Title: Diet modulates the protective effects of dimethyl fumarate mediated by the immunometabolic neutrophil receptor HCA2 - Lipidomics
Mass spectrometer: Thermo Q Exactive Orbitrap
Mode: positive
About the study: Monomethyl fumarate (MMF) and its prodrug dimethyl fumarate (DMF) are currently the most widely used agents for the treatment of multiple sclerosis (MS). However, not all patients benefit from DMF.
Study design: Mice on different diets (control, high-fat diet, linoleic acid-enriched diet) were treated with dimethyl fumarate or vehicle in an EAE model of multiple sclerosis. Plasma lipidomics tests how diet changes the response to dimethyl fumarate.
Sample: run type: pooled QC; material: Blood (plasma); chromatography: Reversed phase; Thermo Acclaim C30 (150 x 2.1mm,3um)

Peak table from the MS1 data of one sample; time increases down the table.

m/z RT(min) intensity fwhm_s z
394.2920 1.84 3.1e5 10 -
665.4298 1.84 2.9e5 21 -
922.5880 1.84 2.6e5 19 -
832.5210 1.84 2.5e5 17 -
679.7699 1.84 2.2e5 16 3
370.2921 1.87 9.5e5 11 1
337.2321 1.87 2.6e5 13 -
466.2892 1.91 5.5e5 13 1
879.0636 1.93 4.1e5 19 -
534.3149 1.93 3.4e5 12 1
415.2016 1.93 2.8e5 9 1
318.2377 1.93 2.2e5 17 -
335.2164 1.96 1.8e6 10 1
351.1902 1.96 1.1e6 12 1
768.1969 1.96 4.7e5 13 1
413.2839 1.96 3.0e5 13 -
766.1995 1.96 2.7e5 13 1
439.2743 1.99 2.0e6 9 -
396.3076 1.99 3.4e5 11 1
305.2454 2.11 4.7e5 11 1
536.3316 2.11 3.8e5 14 -
969.8517 2.13 2.5e5 8 -
734.9704 2.16 2.5e5 28 -
422.3236 2.16 2.3e5 9 -
455.2700 2.19 9.0e6 10 1
372.3084 2.19 2.9e6 10 1
564.3028 2.19 2.2e6 12 1
394.3290 2.19 1.4e6 13 1
580.2765 2.19 7.3e5 12 1
505.2297 2.19 5.8e5 10 1
588.3022 2.19 4.4e5 13 1
389.9703 2.19 3.3e5 49 -
755.4665 2.22 4.8e5 17 -
514.2882 2.22 3.6e5 16 -
524.3109 2.22 3.1e5 10 -
636.0804 2.22 2.8e5 9 -
816.5110 2.22 2.2e5 5 -
492.3060 2.24 1.4e6 18 1
959.0972 2.24 4.3e5 8 -
347.0148 2.24 4.2e5 16 -
901.0799 2.24 4.1e5 11 2
857.0525 2.24 3.8e5 10 2
383.2013 2.24 3.4e5 8 -
925.0701 2.24 3.3e5 13 -
711.9484 2.24 3.0e5 11 -
944.6029 2.24 2.8e5 8 1
885.3029 2.24 2.6e5 10 -
606.3954 2.24 2.2e5 9 -
540.3030 2.28 6.0e6 11 1
506.2614 2.28 3.3e6 12 1
739.4927 2.28 1.7e6 14 1
481.2297 2.28 1.5e6 11 1
556.2770 2.28 1.4e6 13 -
500.3104 2.28 1.1e6 13 1
361.2713 2.28 3.8e5 13 -
848.2771 2.28 3.6e5 8 -
834.5368 2.28 3.5e5 40 2
845.8598 2.28 3.0e5 8 3
813.0253 2.28 2.7e5 31 2
905.5642 2.28 2.5e5 11 -
778.4904 2.28 2.5e5 11 -
937.3349 2.28 2.3e5 11 -
480.3060 2.28 2.2e5 13 -
450.2950 2.32 3.6e6 12 1
431.2142 2.32 3.4e6 9 1
957.5879 2.32 2.4e6 10 1
398.3238 2.32 1.5e6 12 -
1007.6016 2.32 1.5e6 9 -
621.2999 2.32 1.3e6 10 -
603.2894 2.32 1.2e6 10 -
506.3218 2.32 9.2e5 12 -
643.2822 2.32 6.3e5 8 -
835.2880 2.32 5.5e5 11 -
256.2980 2.32 3.5e5 17 -
858.5304 2.32 3.2e5 13 -
934.2450 2.32 2.5e5 14 -
1033.6168 2.37 2.7e6 10 -
983.6008 2.37 2.7e6 10 1
532.2769 2.37 2.2e6 10 -
1057.6178 2.37 1.8e6 10 1
831.5182 2.37 7.5e5 13 -
700.4412 2.37 4.8e5 12 -
903.3093 2.37 4.5e5 15 2
516.3031 2.41 1.1e7 12 1
1157.6474 2.41 4.4e6 10 -
606.2919 2.41 4.2e6 15 1
457.2296 2.41 3.7e6 10 -
1009.6176 2.41 3.7e6 10 -
531.2452 2.41 3.7e6 10 1
1011.6345 2.41 2.5e6 10 1
961.6193 2.41 2.1e6 10 -
733.9620 2.41 1.3e6 7 -
914.8201 2.41 6.6e5 12 -
1035.6331 2.44 8.8e6 13 1
1135.6638 2.44 8.0e6 9 1
1133.6483 2.44 7.7e6 13 1
1083.6321 2.44 6.9e6 10 1
987.6352 2.44 6.8e6 9 1
1059.6327 2.44 6.6e6 9 1
476.3105 2.44 5.3e6 9 -
